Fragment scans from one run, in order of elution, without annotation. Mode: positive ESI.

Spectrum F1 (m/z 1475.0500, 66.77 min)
575.6761;47%
576.6643;28%
603.6305;57%
604.6019;19%
853.5690;38%
854.5913;71%
871.6422;67%
872.6196;67%
875.5737;41%
881.6216;38%
882.6176;38%
899.6740;77%
900.6719;100%
1457.1611;35%

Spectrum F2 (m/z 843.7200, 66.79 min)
184.0731;100%
185.0433;10%
561.6021;2%
587.6292;5%
657.6937;4%
658.6727;54%
702.8530;5%
825.1711;2%
825.8768;28%

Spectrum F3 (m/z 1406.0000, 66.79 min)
805.7306;29%
818.4429;30%
831.4385;32%
883.0216;41%
995.7241;24%
1052.3040;24%
1162.0997;46%
1245.1365;35%
1306.4523;25%
1348.1835;33%
1360.2665;36%
1369.9312;38%
1387.4409;48%
1388.3235;100%

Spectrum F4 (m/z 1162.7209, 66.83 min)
325.1992;54%
429.3963;53%
457.3865;46%
533.4963;100%
547.4740;36%
552.4454;82%
560.5275;95%
575.8884;51%
576.5867;34%
637.8228;36%
665.3126;41%
989.7721;37%
1103.1787;40%
1145.1724;89%

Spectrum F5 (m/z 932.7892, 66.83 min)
575.6369;10%
577.6007;29%
597.6525;8%
603.6172;42%
605.6739;10%
615.6874;31%
631.5602;20%
633.6215;34%
659.6510;10%
879.9249;25%
881.9058;70%
897.8320;100%
914.9048;32%
915.9066;32%

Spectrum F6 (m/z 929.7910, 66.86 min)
577.9403;10%
645.7197;8%
798.8635;12%
812.7782;26%
813.6763;7%
827.8680;7%
855.7732;7%
870.0691;11%
871.7189;26%
894.2153;10%
895.0491;18%
911.0959;30%
911.9965;100%
912.9592;26%

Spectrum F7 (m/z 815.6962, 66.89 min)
184.0588;100%
185.0989;9%
631.5879;58%
675.7935;6%
798.8236;16%

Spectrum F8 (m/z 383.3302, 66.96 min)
107.0585;4%
135.0830;3%
157.1402;7%
163.0684;4%
201.2153;3%
229.2102;3%
239.2335;4%
247.1700;10%
253.2687;4%
281.1661;3%
323.4035;5%
327.1448;6%
365.3441;100%
366.2008;7%

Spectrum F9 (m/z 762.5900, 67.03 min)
184.0504;100%
185.0370;21%
186.0060;6%
463.3938;18%
465.4306;36%
491.4603;25%
493.4936;10%
519.5106;25%
547.5442;32%
573.6348;7%
577.5513;9%
601.5787;31%
744.8678;10%
745.7241;27%

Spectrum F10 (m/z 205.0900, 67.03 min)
121.1015;93%
128.8562;57%
135.1160;100%
149.1331;68%
187.1108;79%
200.9494;64%

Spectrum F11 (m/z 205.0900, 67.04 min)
99.0774;6%
135.1665;25%
143.0987;7%
145.0405;14%
147.0382;3%
149.0498;100%
163.2101;10%
164.0302;44%
187.1678;36%
188.1419;30%

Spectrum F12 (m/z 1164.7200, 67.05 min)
525.4034;19%
535.5668;22%
560.4666;30%
561.5164;29%
562.5708;51%
563.5055;19%
578.5684;43%
588.3906;29%
589.5288;18%
603.4966;18%
604.5215;19%
913.1237;18%
1023.9617;18%
1147.0051;100%

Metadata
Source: Homo sapiens
Instrument: LTQ Orbitrap Velos
Study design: Lipidomics of primary human airway epithelial cells infected with recombinant icMERS-CoV or mock-treated, sampled over a 0 to 48 h time course. The design compares infected with time-matched mock cells to define the host lipid response.
Extract: MPLEx chloroform/methanol, lipid phase
Material: primary human airway epithelial cells
Treatment: icMERS-CoV infection
Method: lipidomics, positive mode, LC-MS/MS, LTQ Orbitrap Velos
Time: 0 h
Dataset: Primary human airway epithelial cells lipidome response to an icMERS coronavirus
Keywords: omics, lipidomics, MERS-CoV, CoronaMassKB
